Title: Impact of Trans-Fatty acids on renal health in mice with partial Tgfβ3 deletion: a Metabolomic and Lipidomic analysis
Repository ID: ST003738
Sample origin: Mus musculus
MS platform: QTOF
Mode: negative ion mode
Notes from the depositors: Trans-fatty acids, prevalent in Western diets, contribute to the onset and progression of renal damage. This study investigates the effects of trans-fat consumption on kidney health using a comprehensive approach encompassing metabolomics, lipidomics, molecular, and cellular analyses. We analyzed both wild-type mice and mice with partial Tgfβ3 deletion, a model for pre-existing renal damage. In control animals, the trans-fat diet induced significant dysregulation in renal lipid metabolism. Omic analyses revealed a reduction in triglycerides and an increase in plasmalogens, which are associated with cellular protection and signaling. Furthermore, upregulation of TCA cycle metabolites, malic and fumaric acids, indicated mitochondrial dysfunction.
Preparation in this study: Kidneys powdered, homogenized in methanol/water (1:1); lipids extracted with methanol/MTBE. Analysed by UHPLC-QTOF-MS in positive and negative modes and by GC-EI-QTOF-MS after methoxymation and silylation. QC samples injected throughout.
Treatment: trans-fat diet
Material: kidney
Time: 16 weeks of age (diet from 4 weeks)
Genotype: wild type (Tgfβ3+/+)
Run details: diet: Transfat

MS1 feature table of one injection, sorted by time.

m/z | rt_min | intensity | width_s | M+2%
524.849 | 28.00 | 1.0e3 | 91 | -
956.963 | 28.02 | 1.3e3 | 922 | -
119.946 | 28.02 | 1.3e3 | 10 | -
151.896 | 28.03 | 1.0e3 | 143 | -
430.929 | 28.03 | 8.7e2 | 18 | -
134.988 | 28.05 | 9.6e2 | 61 | -
147.941 | 28.07 | 1.1e3 | 47 | -
120.991 | 28.08 | 9.6e2 | 9 | -
95.952 | 28.08 | 8.8e2 | 52 | -
188.946 | 28.10 | 1.2e3 | 19 | -
299.934 | 28.13 | 1.4e3 | 159 | -
174.878 | 28.13 | 1.3e3 | 687 | -
104.996 | 28.13 | 1.2e3 | 20 | -
163.926 | 28.13 | 8.7e2 | 36 | -
324.885 | 28.15 | 1.2e3 | 34 | -
374.986 | 28.15 | 1.0e3 | 18 | -
152.978 | 28.15 | 9.1e2 | 11 | -
175.962 | 28.17 | 2.0e3 | 559 | -
263.869 | 28.18 | 9.3e2 | 55 | -
488.830 | 28.18 | 9.0e2 | 57 | -
372.974 | 28.20 | 9.2e2 | 39 | -
180.900 | 28.22 | 1.7e3 | 19 | -
146.960 | 28.23 | 2.2e3 | 17 | -
170.871 | 28.23 | 1.1e3 | 46 | -
788.943 | 28.25 | 3.7e3 | 546 | -
143.937 | 28.25 | 1.1e3 | 31 | -
105.014 | 28.27 | 1.0e3 | 8 | -
406.862 | 28.28 | 1.3e3 | 523 | -
135.904 | 28.30 | 2.9e3 | 349 | -
93.035 | 28.32 | 1.1e3 | 67 | -
290.935 | 28.37 | 1.2e3 | 137 | -
660.968 | 28.37 | 8.9e2 | 10 | -
362.942 | 28.38 | 2.1e3 | 629 | -
213.017 | 28.40 | 9.2e2 | 15 | -
204.958 | 28.43 | 1.1e3 | 7 | -
160.977 | 28.45 | 2.4e3 | 47 | -
162.839 | 28.45 | 1.6e3 | 444 | -
120.991 | 28.45 | 9.3e2 | 15 | -
191.948 | 28.47 | 2.6e3 | 609 | -
538.962 | 28.47 | 2.0e3 | 435 | -
